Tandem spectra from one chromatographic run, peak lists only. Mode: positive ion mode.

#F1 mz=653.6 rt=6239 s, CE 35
(637.6, 12), (636.4, 47), (623.4, 20),
(619.1, 14), (605.1, 32), (569.3, 14),
(549.2, 9), (401.1, 27), (389.2, 21),
(384.4, 58), (383.3, 100), (369.2, 11),
(360.2, 10), (355.2, 28), (345.2, 10),
(333.4, 12), (327.1, 12), (261.3, 13),
(215.1, 23), (205.1, 10), (202.1, 10),
(201.0, 9)

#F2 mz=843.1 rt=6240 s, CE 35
(825.4, 35), (824.5, 100), (791.6, 15),
(785.7, 38), (784.0, 18), (782.8, 21),
(754.7, 18), (742.7, 20), (666.1, 20),
(591.0, 15), (589.3, 30), (586.5, 19),
(585.8, 21), (530.8, 30), (521.7, 48),
(501.2, 40), (461.4, 18), (428.6, 24),
(369.0, 25), (367.4, 22), (347.4, 32),
(303.3, 18)

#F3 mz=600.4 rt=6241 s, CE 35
(585.4, 15), (583.5, 9), (582.4, 74),
(581.4, 53), (520.3, 100), (508.3, 98),
(507.3, 69), (502.3, 13), (490.5, 12),
(463.3, 12), (365.2, 11), (352.2, 53),
(325.2, 25), (299.3, 11), (286.3, 11),
(282.2, 10), (281.2, 10), (274.2, 10),
(237.1, 21), (233.0, 9), (221.1, 43),
(209.1, 10)

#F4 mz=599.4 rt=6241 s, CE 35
(581.5, 38), (580.9, 6), (563.4, 8),
(507.4, 100), (489.5, 6), (441.3, 8),
(391.4, 8), (377.3, 9), (364.2, 5),
(299.2, 6), (281.2, 7), (221.2, 12),
(209.1, 4)

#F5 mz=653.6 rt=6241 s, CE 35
(635.5, 56), (634.8, 24), (622.5, 9),
(607.5, 9), (604.4, 14), (593.2, 10),
(465.4, 14), (406.7, 13), (401.1, 42),
(389.3, 16), (388.6, 10), (383.3, 100),
(369.3, 12), (355.3, 27), (350.9, 15),
(341.1, 15), (333.3, 9), (284.9, 11),
(218.9, 14), (215.0, 11), (204.8, 10),
(201.0, 23)

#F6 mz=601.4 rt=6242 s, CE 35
(584.5, 20), (583.4, 96), (565.6, 22),
(543.4, 12), (521.4, 100), (520.7, 23),
(509.3, 38), (508.5, 18), (464.6, 13),
(391.4, 11), (366.3, 10), (365.2, 11),
(353.3, 52), (352.2, 30), (326.3, 11),
(299.3, 9), (297.1, 10), (287.3, 10),
(286.1, 10), (237.2, 15), (221.0, 27),
(196.1, 12)

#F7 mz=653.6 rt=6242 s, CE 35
(636.7, 55), (636.0, 23), (623.3, 15),
(619.2, 19), (608.5, 14), (605.5, 41),
(587.3, 35), (495.5, 14), (389.3, 31),
(384.2, 46), (383.3, 100), (371.4, 19),
(370.4, 21), (359.1, 16), (355.1, 18),
(351.2, 17), (333.2, 17), (281.1, 14),
(229.2, 22), (205.0, 16), (200.9, 33),
(187.0, 14)

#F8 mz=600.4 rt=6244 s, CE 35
(582.4, 79), (581.5, 30), (564.5, 9),
(551.2, 11), (533.2, 13), (520.4, 100),
(519.6, 10), (508.5, 83), (507.4, 48),
(502.4, 16), (481.1, 9), (365.3, 14),
(359.4, 10), (352.2, 48), (325.3, 22),
(303.1, 12), (299.3, 12), (255.2, 9),
(248.2, 10), (247.3, 16), (237.1, 27),
(221.2, 46)

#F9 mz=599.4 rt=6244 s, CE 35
(581.4, 54), (567.3, 4), (563.4, 7),
(539.2, 6), (507.3, 100), (493.4, 9),
(489.4, 5), (441.4, 7), (391.3, 7),
(377.2, 5), (371.4, 5), (285.3, 5),
(281.3, 5), (233.0, 4), (221.1, 14)

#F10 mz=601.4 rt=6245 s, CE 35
(584.5, 25), (583.5, 97), (565.4, 13),
(556.5, 12), (543.5, 15), (521.2, 100),
(516.3, 15), (509.3, 28), (508.4, 20),
(507.7, 15), (495.2, 12), (443.4, 17),
(401.2, 11), (384.3, 13), (378.3, 12),
(353.2, 36), (352.2, 21), (326.3, 15),
(323.1, 12), (313.7, 12), (300.3, 12),
(274.4, 13)

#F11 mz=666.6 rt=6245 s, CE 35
(651.0, 22), (650.2, 100), (637.2, 70),
(634.3, 32), (623.2, 63), (622.4, 92),
(619.4, 92), (605.4, 15), (601.4, 39),
(594.4, 23), (587.3, 20), (563.1, 14),
(541.4, 23), (523.2, 19), (509.3, 14),
(507.2, 16), (504.0, 16), (310.3, 73),
(297.0, 18), (283.5, 28), (277.2, 27),
(263.3, 18)

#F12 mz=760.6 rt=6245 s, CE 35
(743.4, 100), (742.8, 22), (741.9, 38),
(726.6, 7), (716.6, 6), (707.1, 5),
(701.5, 7), (699.5, 6), (698.2, 18),
(696.4, 8), (603.2, 5), (597.4, 7),
(594.8, 6), (547.2, 6), (398.8, 6),
(391.4, 6), (357.1, 5), (353.0, 5),
(339.3, 6), (309.3, 13), (285.1, 11),
(282.3, 8)

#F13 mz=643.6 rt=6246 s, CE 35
(626.4, 4), (625.4, 16), (607.3, 6),
(585.7, 5), (541.4, 4), (336.4, 34),
(335.4, 100), (308.3, 11)

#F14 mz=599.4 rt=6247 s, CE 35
(582.2, 4), (581.4, 66), (568.4, 5),
(567.3, 5), (563.5, 9), (539.1, 7),
(507.4, 100), (377.3, 5), (371.2, 4),
(361.2, 4), (329.1, 4), (311.1, 6),
(280.9, 4), (261.1, 5), (247.0, 5),
(235.1, 5), (221.2, 14), (209.0, 5)

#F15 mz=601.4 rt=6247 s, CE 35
(584.4, 21), (583.4, 100), (565.4, 11),
(543.4, 13), (521.4, 40), (520.4, 19),
(508.3, 15), (495.4, 12), (463.7, 11),
(357.5, 11), (353.3, 25), (352.3, 17),
(327.5, 12), (326.3, 13), (299.3, 10),
(274.2, 10), (271.0, 17), (263.0, 12),
(234.2, 10), (222.2, 13), (221.3, 13),
(211.0, 16)

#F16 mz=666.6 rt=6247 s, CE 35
(651.5, 42), (650.5, 90), (632.9, 28),
(623.5, 26), (622.7, 100), (619.3, 45),
(615.0, 16), (605.4, 34), (601.5, 54),
(585.1, 18), (549.8, 16), (531.5, 22),
(473.5, 15), (462.5, 17), (459.2, 16),
(435.4, 23), (387.3, 22), (333.6, 20),
(311.2, 19), (310.3, 80), (283.3, 22),
(212.7, 16)

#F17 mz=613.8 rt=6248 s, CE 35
(596.3, 14), (595.4, 100), (577.9, 13),
(567.5, 17), (564.6, 19), (564.0, 17),
(555.5, 28), (553.3, 10), (539.2, 17),
(525.1, 23), (456.3, 14), (424.6, 12),
(411.4, 10), (398.7, 14), (377.5, 10),
(355.1, 9), (333.4, 26), (329.1, 13),
(327.1, 12), (309.2, 15), (307.4, 43),
(294.1, 11)

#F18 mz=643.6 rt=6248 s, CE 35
(625.4, 9), (597.6, 5), (585.5, 8),
(583.4, 8), (336.5, 20), (335.4, 100),
(308.4, 11)

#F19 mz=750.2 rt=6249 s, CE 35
(732.7, 40), (731.5, 100), (718.5, 16),
(713.2, 22), (700.9, 15), (691.7, 19),
(690.5, 31), (689.5, 20), (675.5, 19),
(665.1, 43), (661.2, 24), (645.5, 18),
(632.1, 17), (629.5, 13), (616.0, 16),
(589.3, 19), (575.5, 17), (504.3, 17),
(477.3, 31), (409.2, 21), (399.4, 20),
(353.1, 13)

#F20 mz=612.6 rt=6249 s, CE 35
(595.3, 46), (594.4, 100), (581.3, 20),
(580.7, 19), (577.6, 24), (576.8, 36),
(567.6, 18), (563.3, 66), (549.1, 43),
(545.3, 62), (519.1, 16), (509.2, 16),
(433.3, 21), (403.6, 13), (357.2, 43),
(355.0, 17), (308.9, 22), (305.5, 60),
(286.6, 13), (271.9, 13), (269.1, 21),
(267.0, 22)

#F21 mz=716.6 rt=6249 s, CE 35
(699.3, 100), (698.7, 23), (697.5, 8),
(658.7, 4), (503.2, 14), (329.0, 7),
(309.0, 5)

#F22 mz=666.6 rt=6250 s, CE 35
(651.4, 21), (650.4, 100), (640.5, 25),
(637.2, 15), (634.2, 22), (624.4, 18),
(623.2, 14), (622.5, 57), (619.4, 48),
(605.3, 27), (601.3, 48), (580.6, 21),
(557.4, 19), (555.4, 14), (547.4, 21),
(541.5, 16), (528.2, 16), (492.3, 18),
(389.7, 15), (351.1, 14), (310.3, 94),
(283.4, 33)

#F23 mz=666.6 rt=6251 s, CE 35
(649.3, 39), (648.6, 95), (648.0, 65),
(635.4, 54), (634.6, 58), (630.8, 44),
(621.2, 38), (617.0, 100), (610.3, 43),
(608.1, 33), (606.4, 47), (603.6, 46),
(599.2, 58), (592.2, 47), (585.5, 37),
(567.5, 35), (554.3, 30), (474.3, 32),
(309.4, 53), (294.1, 29), (283.1, 47),
(279.2, 44)

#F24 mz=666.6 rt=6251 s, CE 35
(650.5, 34), (649.6, 100), (635.0, 34),
(631.3, 29), (619.1, 23), (618.3, 70),
(610.4, 20), (605.6, 20), (603.4, 41),
(595.5, 20), (593.4, 30), (582.4, 30),
(578.9, 24), (523.1, 40), (465.4, 21),
(463.6, 30), (409.3, 22), (403.2, 23),
(359.3, 32), (285.3, 23), (258.2, 28),
(227.1, 20)

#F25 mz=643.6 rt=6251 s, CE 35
(625.6, 9), (585.6, 8), (583.3, 4),
(555.5, 5), (340.9, 5), (336.4, 25),
(335.4, 100), (308.4, 14)

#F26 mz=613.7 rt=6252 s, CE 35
(596.5, 30), (595.6, 100), (582.1, 30),
(577.5, 14), (569.5, 14), (567.5, 45),
(564.0, 24), (556.5, 18), (555.4, 21),
(553.4, 23), (550.2, 16), (548.8, 17),
(545.9, 20), (528.2, 16), (481.2, 15),
(455.2, 17), (357.1, 17), (356.3, 16),
(333.5, 13), (325.2, 15), (307.3, 45),
(306.4, 17)

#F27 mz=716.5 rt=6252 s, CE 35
(699.2, 100), (697.5, 7), (679.7, 7),
(657.6, 6), (655.3, 9), (599.3, 4),
(503.1, 9), (445.1, 5), (443.3, 4),
(429.1, 5), (329.2, 8), (285.1, 9)

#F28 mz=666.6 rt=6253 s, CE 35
(649.1, 52), (648.2, 100), (635.2, 78),
(630.8, 12), (620.6, 15), (617.2, 42),
(609.2, 26), (608.4, 16), (603.6, 18),
(599.6, 14), (595.8, 13), (592.0, 12),
(585.4, 15), (520.8, 15), (515.5, 13),
(513.2, 12), (412.4, 15), (404.5, 11),
(395.6, 11), (358.5, 11), (311.2, 19),
(283.3, 12)

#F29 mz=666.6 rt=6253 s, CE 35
(650.5, 17), (649.4, 100), (648.5, 25),
(636.5, 17), (633.4, 20), (632.5, 21),
(621.3, 31), (618.7, 17), (609.8, 17),
(607.4, 22), (600.2, 26), (593.3, 49),
(586.4, 25), (535.4, 17), (477.2, 19),
(459.4, 27), (417.4, 22), (413.1, 16),
(389.2, 17), (353.0, 18), (337.3, 20),
(309.2, 26)

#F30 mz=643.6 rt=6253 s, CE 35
(643.6, 7), (627.8, 5), (626.7, 38),
(608.1, 6), (599.3, 7), (594.9, 6),
(559.1, 11), (556.3, 8), (552.0, 7),
(545.6, 5), (541.5, 5), (532.3, 7),
(487.6, 11), (363.4, 5), (349.4, 6),
(337.4, 23), (336.4, 62), (335.3, 100),
(327.3, 6), (286.2, 7), (281.2, 6),
(236.9, 6)

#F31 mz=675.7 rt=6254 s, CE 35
(658.5, 11), (657.5, 100), (644.5, 7),
(629.5, 26), (625.8, 8), (617.5, 23),
(615.5, 30), (601.2, 8), (573.6, 22),
(561.4, 18), (535.4, 10), (502.1, 12),
(501.2, 8), (473.4, 8), (459.5, 10),
(455.6, 9), (429.3, 15), (408.2, 9),
(405.3, 9), (369.1, 8), (329.0, 12),
(297.0, 13)

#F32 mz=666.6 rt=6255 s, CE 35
(650.4, 35), (649.5, 100), (635.4, 32),
(621.3, 19), (609.2, 21), (604.4, 19),
(603.4, 44), (600.5, 32), (597.0, 21),
(592.9, 35), (578.9, 24), (577.4, 17),
(551.4, 17), (535.2, 20), (477.4, 36),
(441.1, 17), (401.2, 17), (394.3, 21),
(363.2, 28), (311.7, 21), (310.1, 16),
(293.2, 18)

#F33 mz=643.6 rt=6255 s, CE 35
(627.2, 20), (626.5, 63), (612.4, 11),
(608.6, 16), (598.7, 23), (586.5, 33),
(585.7, 13), (584.4, 11), (581.6, 10),
(514.3, 16), (499.4, 9), (495.5, 10),
(367.3, 8), (349.0, 15), (337.5, 19),
(336.4, 76), (335.4, 100), (329.3, 10),
(310.6, 9), (280.9, 9), (267.2, 9),
(251.2, 10)

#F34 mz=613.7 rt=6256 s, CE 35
(613.8, 20), (596.2, 21), (595.4, 100),
(568.3, 29), (567.3, 14), (564.3, 17),
(553.3, 21), (550.4, 16), (546.4, 32),
(539.2, 15), (525.2, 31), (497.2, 18),
(472.4, 18), (467.1, 46), (401.4, 16),
(358.0, 18), (357.3, 13), (350.9, 15),
(333.6, 13), (307.4, 64), (306.3, 22),
(284.8, 13)

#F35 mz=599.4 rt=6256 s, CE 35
(583.4, 28), (582.3, 100), (569.3, 14),
(568.7, 16), (567.4, 12), (553.5, 12),
(551.3, 26), (550.4, 17), (533.3, 16),
(530.8, 12), (520.2, 57), (508.5, 31),
(507.5, 15), (505.7, 17), (491.1, 12),
(419.5, 13), (352.4, 27), (325.5, 16),
(291.4, 19), (281.2, 12), (247.5, 13),
(237.2, 11)

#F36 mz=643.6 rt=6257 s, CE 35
(627.5, 41), (626.6, 70), (609.1, 29),
(598.8, 18), (595.0, 14), (591.1, 12),
(586.6, 13), (577.6, 14), (570.5, 10),
(563.4, 11), (551.5, 10), (530.6, 10),
(517.2, 12), (409.6, 8), (406.9, 10),
(395.2, 8), (337.4, 21), (336.4, 100),
(335.3, 78), (308.9, 14), (281.3, 13),
(253.1, 9)

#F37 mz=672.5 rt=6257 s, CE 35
(655.3, 100), (623.4, 4), (611.4, 8),
(605.4, 5), (459.2, 8), (329.0, 6),
(285.0, 5)

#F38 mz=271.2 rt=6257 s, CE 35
(271.2, 33), (254.3, 29), (253.2, 100),
(240.5, 28), (235.3, 14), (234.7, 12),
(229.0, 42), (228.0, 30), (226.2, 16),
(225.1, 33), (215.1, 27), (209.1, 47),
(203.6, 12), (199.4, 32), (197.0, 16),
(195.2, 22), (181.1, 11), (175.1, 17),
(158.3, 43), (114.0, 17), (93.9, 18),
(92.0, 14)

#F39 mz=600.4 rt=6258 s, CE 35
(583.3, 34), (582.3, 100), (569.5, 15),
(568.7, 17), (567.6, 15), (565.4, 15),
(551.2, 35), (520.4, 47), (515.5, 16),
(508.4, 46), (507.3, 16), (501.2, 16),
(470.6, 16), (437.7, 16), (401.5, 15),
(359.2, 18), (352.1, 33), (325.3, 17),
(296.2, 16), (237.2, 16), (233.2, 17),
(185.0, 14)

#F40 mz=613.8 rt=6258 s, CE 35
(596.4, 74), (595.4, 100), (582.1, 31),
(568.0, 39), (564.3, 43), (563.6, 31),
(557.4, 26), (553.3, 65), (550.2, 34),
(545.9, 34), (532.4, 33), (521.6, 19),
(481.5, 21), (425.2, 18), (387.1, 27),
(361.3, 22), (357.4, 21), (335.3, 22),
(333.3, 23), (325.5, 17), (307.4, 71),
(299.1, 26)

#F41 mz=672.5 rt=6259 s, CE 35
(655.4, 100), (654.5, 9), (611.2, 5),
(459.3, 10), (329.1, 5), (309.0, 5),
(285.1, 7), (265.1, 4)

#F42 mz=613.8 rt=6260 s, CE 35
(596.3, 75), (595.3, 92), (568.4, 69),
(567.5, 36), (564.0, 100), (560.0, 21),
(555.2, 36), (554.1, 21), (551.4, 26),
(546.3, 24), (533.3, 22), (525.1, 31),
(511.1, 34), (501.0, 37), (495.4, 21),
(465.6, 31), (448.3, 26), (383.3, 24),
(356.1, 21), (353.1, 33), (307.3, 66),
(193.2, 33)

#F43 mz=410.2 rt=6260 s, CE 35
(392.2, 100), (391.5, 26), (379.2, 11),
(378.0, 11), (366.3, 11), (361.0, 19),
(352.3, 9), (350.3, 9), (334.1, 9),
(309.1, 20), (295.2, 8), (280.0, 11),
(267.4, 10), (264.2, 10), (259.5, 12),
(243.3, 8), (242.4, 10), (214.3, 14),
(184.3, 10), (173.1, 11), (141.2, 14),
(137.9, 12)

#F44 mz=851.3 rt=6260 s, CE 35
(833.5, 49), (832.3, 100), (822.6, 45),
(819.5, 40), (815.3, 43), (805.6, 51),
(800.7, 42), (793.5, 26), (790.8, 34),
(783.5, 66), (777.6, 32), (761.5, 26),
(757.2, 43), (755.7, 46), (702.7, 28),
(693.6, 33), (633.0, 27), (539.4, 26),
(528.5, 36), (517.3, 27), (475.4, 41),
(356.1, 37)

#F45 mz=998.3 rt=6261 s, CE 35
(998.6, 64), (980.0, 63), (963.5, 39),
(953.8, 33), (952.7, 47), (940.7, 32),
(938.7, 36), (930.8, 31), (919.0, 34),
(907.7, 43), (866.1, 31), (837.9, 32),
(834.8, 36), (832.5, 35), (780.6, 39),
(745.5, 42), (725.5, 57), (581.3, 40),
(573.4, 100), (545.1, 35), (425.6, 38),
(321.4, 39)

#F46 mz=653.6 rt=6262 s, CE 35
(636.2, 17), (635.5, 79), (634.8, 39),
(622.4, 21), (607.4, 16), (604.6, 26),
(603.8, 14), (593.2, 14), (567.4, 12),
(406.6, 16), (401.3, 35), (389.2, 27),
(383.3, 100), (369.0, 34), (341.4, 13),
(333.4, 18), (327.2, 18), (233.0, 13),
(229.1, 23), (219.1, 20), (215.0, 19),
(201.1, 36)

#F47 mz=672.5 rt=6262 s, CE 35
(655.3, 100), (654.2, 12), (611.4, 5),
(459.2, 7), (329.0, 7), (285.0, 4)

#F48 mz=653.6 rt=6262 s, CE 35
(637.4, 27), (636.2, 86), (623.3, 44),
(619.3, 33), (605.3, 88), (517.1, 23),
(407.2, 25), (402.4, 35), (401.2, 100),
(384.3, 84), (383.3, 84), (371.3, 27),
(355.2, 38), (341.2, 45), (333.3, 38),
(331.2, 26), (327.4, 23), (296.6, 28),
(257.1, 24), (230.0, 24), (229.1, 28),
(201.0, 34)

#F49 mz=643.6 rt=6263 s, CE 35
(627.3, 25), (626.4, 20), (612.8, 15),
(598.1, 12), (595.2, 17), (594.5, 20),
(593.5, 15), (586.6, 28), (585.6, 23),
(577.2, 22), (570.4, 12), (556.2, 11),
(528.0, 15), (499.9, 12), (437.2, 19),
(357.1, 11), (337.4, 55), (336.5, 100),
(335.4, 77), (309.3, 16), (308.3, 18),
(281.2, 16)

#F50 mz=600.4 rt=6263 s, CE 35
(585.7, 10), (583.3, 14), (582.4, 100),
(569.2, 8), (568.4, 12), (551.3, 27),
(542.4, 8), (520.4, 45), (511.0, 9),
(508.5, 25), (501.2, 8), (490.5, 11),
(463.3, 7), (436.5, 8), (395.4, 7),
(389.5, 8), (378.2, 9), (367.2, 8),
(352.3, 16), (325.3, 9), (287.3, 11),
(233.0, 7)

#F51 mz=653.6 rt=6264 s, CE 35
(636.4, 14), (635.5, 57), (622.1, 9),
(608.5, 11), (604.4, 9), (603.3, 15),
(595.4, 14), (579.3, 11), (493.3, 14),
(406.8, 13), (401.2, 17), (383.3, 100),
(373.0, 8), (371.3, 17), (369.1, 14),
(355.3, 12), (341.2, 10), (233.1, 11),
(229.0, 12), (219.0, 12), (215.1, 10),
(201.0, 15)

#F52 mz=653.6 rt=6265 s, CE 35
(637.3, 24), (636.4, 53), (623.2, 28),
(620.4, 15), (618.7, 16), (605.5, 24),
(591.3, 14), (587.6, 14), (586.8, 14),
(563.4, 16), (407.0, 14), (402.1, 17),
(401.2, 17), (384.3, 62), (383.3, 100),
(355.2, 27), (341.3, 24), (333.4, 16),
(281.1, 17), (204.8, 14), (202.0, 16),
(190.9, 19)

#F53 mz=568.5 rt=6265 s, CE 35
(551.6, 20), (550.6, 100), (537.1, 5),
(330.2, 13)

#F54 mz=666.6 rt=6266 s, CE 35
(651.2, 53), (650.5, 100), (637.0, 44),
(633.0, 25), (623.6, 39), (622.9, 49),
(619.2, 34), (612.3, 39), (608.3, 31),
(605.2, 71), (601.7, 64), (583.6, 28),
(580.2, 34), (519.5, 24), (503.7, 31),
(500.1, 34), (402.3, 26), (333.2, 36),
(313.0, 30), (311.5, 25), (310.0, 58),
(227.2, 48)

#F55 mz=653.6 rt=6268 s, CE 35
(635.6, 70), (634.9, 33), (622.2, 15),
(621.4, 21), (604.4, 14), (603.5, 28),
(593.2, 15), (585.9, 14), (579.2, 22),
(523.2, 14), (418.9, 13), (401.1, 27),
(389.2, 19), (383.2, 100), (369.4, 17),
(355.3, 22), (333.3, 20), (327.2, 14),
(243.1, 22), (217.0, 14), (215.1, 20),
(200.9, 18)

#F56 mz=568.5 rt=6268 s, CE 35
(551.5, 19), (550.6, 100), (519.2, 5),
(330.3, 14)

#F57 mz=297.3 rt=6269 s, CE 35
(280.2, 12), (279.2, 100), (269.0, 11),
(261.3, 11), (260.6, 21), (256.1, 13),
(255.0, 9), (251.0, 11), (237.0, 10),
(227.2, 9), (223.1, 6), (198.9, 7),
(183.0, 9), (181.0, 8), (173.2, 9),
(172.1, 5), (153.2, 14), (135.1, 8),
(129.0, 6), (123.1, 8), (107.0, 7),
(89.1, 5)

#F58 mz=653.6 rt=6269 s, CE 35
(636.4, 74), (623.4, 39), (608.6, 14),
(605.4, 47), (591.3, 13), (587.3, 13),
(573.4, 19), (401.2, 58), (389.3, 27),
(384.3, 67), (383.3, 100), (369.2, 23),
(355.3, 25), (347.4, 16), (314.3, 18),
(313.2, 18), (280.9, 20), (243.1, 16),
(233.1, 14), (229.1, 23), (204.9, 13),
(201.0, 31)

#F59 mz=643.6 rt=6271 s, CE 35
(643.6, 6), (626.6, 8), (625.5, 16),
(607.7, 5), (599.4, 4), (597.5, 6),
(585.5, 5), (582.9, 4), (569.2, 10),
(518.6, 4), (411.2, 4), (336.4, 43),
(335.4, 100), (334.3, 6), (308.4, 7),
(285.2, 6)

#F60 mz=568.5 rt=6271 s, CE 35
(551.6, 17), (550.6, 100), (330.3, 10)

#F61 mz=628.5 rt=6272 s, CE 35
(611.3, 100), (610.6, 11), (415.3, 11),
(329.3, 5), (309.1, 5), (264.9, 4)

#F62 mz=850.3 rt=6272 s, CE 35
(849.9, 35), (832.6, 100), (831.8, 90),
(831.1, 48), (813.9, 27), (788.5, 28),
(737.8, 32), (733.5, 27), (700.3, 27),
(679.4, 36), (636.2, 25), (632.5, 28),
(601.3, 27), (558.6, 32), (545.4, 32),
(533.1, 44), (453.1, 25), (428.9, 38),
(413.6, 23), (371.0, 30), (281.3, 28),
(267.0, 20)

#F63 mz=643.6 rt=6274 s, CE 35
(643.3, 5), (625.8, 14), (625.1, 8),
(612.3, 10), (611.5, 5), (598.8, 5),
(593.7, 7), (585.8, 7), (561.0, 5),
(558.5, 4), (513.3, 4), (336.5, 43),
(335.4, 100), (308.5, 9)

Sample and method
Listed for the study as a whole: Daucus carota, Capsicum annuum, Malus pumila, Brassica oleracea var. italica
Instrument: LTQ-FT (Thermo Fisher Scientific)
This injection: isolate: KDRI2022_SE62_KP004; organism: Daucus carota; tissue: root
Title: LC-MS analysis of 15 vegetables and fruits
